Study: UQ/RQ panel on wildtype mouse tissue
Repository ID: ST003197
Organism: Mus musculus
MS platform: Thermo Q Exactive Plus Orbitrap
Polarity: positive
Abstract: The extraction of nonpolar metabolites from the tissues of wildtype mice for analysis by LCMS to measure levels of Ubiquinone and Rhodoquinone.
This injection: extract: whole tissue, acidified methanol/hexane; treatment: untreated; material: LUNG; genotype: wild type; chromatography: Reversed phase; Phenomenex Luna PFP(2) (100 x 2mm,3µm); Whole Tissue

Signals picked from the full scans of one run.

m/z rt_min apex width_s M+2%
632.637 5.41 4.6e5 7 14
893.715 5.41 2.0e5 9 -
699.600 5.41 7.2e4 4 -
721.587 5.41 5.2e4 4 -
672.628 5.41 4.8e4 7 18
753.577 5.41 4.7e4 7 -
939.714 5.44 5.5e4 4 -
897.753 5.53 2.1e5 12 30
914.739 5.53 5.9e4 17 -
889.655 5.53 5.9e4 11 -
863.634 5.53 5.0e4 7 -
752.538 5.53 4.8e4 15 -
894.745 5.54 9.6e4 5 -
842.719 5.54 5.1e4 6 -
871.739 5.55 2.2e5 10 23
866.790 5.56 1.6e5 9 -
887.712 5.56 1.1e5 10 -
867.783 5.56 7.5e4 7 -
923.778 5.59 8.2e4 20 31
892.811 5.60 1.2e5 13 -
918.834 5.60 5.9e4 10 -
913.724 5.63 9.8e4 34 -
890.799 5.66 8.1e4 10 -
864.774 5.70 7.9e4 9 -
921.753 5.71 9.2e4 14 -
894.743 5.72 6.5e4 4 -
915.687 5.76 7.6e4 9 -
967.711 5.76 4.7e4 2 41
941.702 5.77 9.1e4 8 -
920.767 5.77 8.1e4 6 -
899.721 5.77 4.6e4 6 -
685.391 5.83 2.4e5 102 -
839.655 5.84 9.9e4 7 -
823.684 5.84 6.7e4 7 -
865.669 5.85 1.2e5 9 -
844.745 5.85 7.7e4 7 -
849.699 5.85 7.5e4 7 -
818.722 5.85 5.2e4 6 25
917.701 5.86 1.5e5 9 -
896.764 5.87 1.2e5 6 36
875.711 5.87 1.1e5 8 -
901.727 5.87 1.0e5 7 29
899.781 5.87 7.2e4 7 -
813.639 5.88 5.5e4 7 -
870.754 5.89 1.3e5 9 -
891.684 5.91 1.6e5 11 -
758.223 5.92 4.8e5 7 61
779.153 5.92 7.8e4 6 65
923.782 6.02 4.8e4 25 -
640.590 6.14 1.6e5 28 -
668.621 6.17 2.0e5 39 -
922.777 6.18 5.4e4 6 -
943.717 6.19 7.2e4 9 43
614.625 6.20 9.1e4 237 -
610.577 6.20 8.7e4 14 -
774.434 6.20 4.7e4 12 -
903.745 6.26 1.8e5 6 -
898.791 6.26 1.4e5 7 -
893.703 6.27 3.5e5 9 -
919.717 6.27 2.4e5 9 -
867.688 6.28 2.3e5 9 -
877.729 6.29 2.5e5 7 19
872.774 6.29 1.7e5 9 28
851.715 6.29 1.7e5 7 -
846.759 6.29 1.1e5 7 28
820.740 6.29 5.4e4 7 20
825.702 6.30 7.0e4 7 -
841.673 6.31 1.2e5 7 -
879.614 6.39 5.2e4 6 -
881.668 6.53 4.9e4 7 -
879.627 6.59 7.1e4 17 -
697.655 6.60 7.3e4 31 -
638.608 6.61 1.2e5 39 -
696.652 6.64 1.6e5 34 -
879.612 6.67 6.5e4 5 -
666.641 6.68 9.6e4 33 -
921.735 6.75 2.5e5 9 -
905.768 6.75 1.7e5 6 -
900.812 6.75 9.1e4 7 -
895.719 6.76 3.9e5 10 -
923.756 6.76 7.7e4 11 -
898.740 6.76 4.9e4 13 -
879.763 6.77 2.4e5 6 16
874.791 6.77 1.2e5 7 28
869.704 6.80 2.0e5 10 29
907.672 6.82 5.9e4 23 -
613.615 6.82 5.7e4 180 -
832.242 6.83 2.8e5 9 69
853.733 6.83 1.3e5 9 19
848.776 6.83 6.1e4 9 -
843.696 6.83 5.2e4 9 -
678.480 7.26 4.9e4 311 -
907.773 7.28 5.5e4 7 -
923.758 7.33 1.3e5 12 31
881.777 7.33 9.6e4 8 -
876.808 7.33 4.9e4 9 27
897.735 7.34 1.9e5 9 28
871.721 7.46 7.5e4 11 -
773.439 7.46 6.9e4 32 -
908.261 8.00 6.6e4 14 -
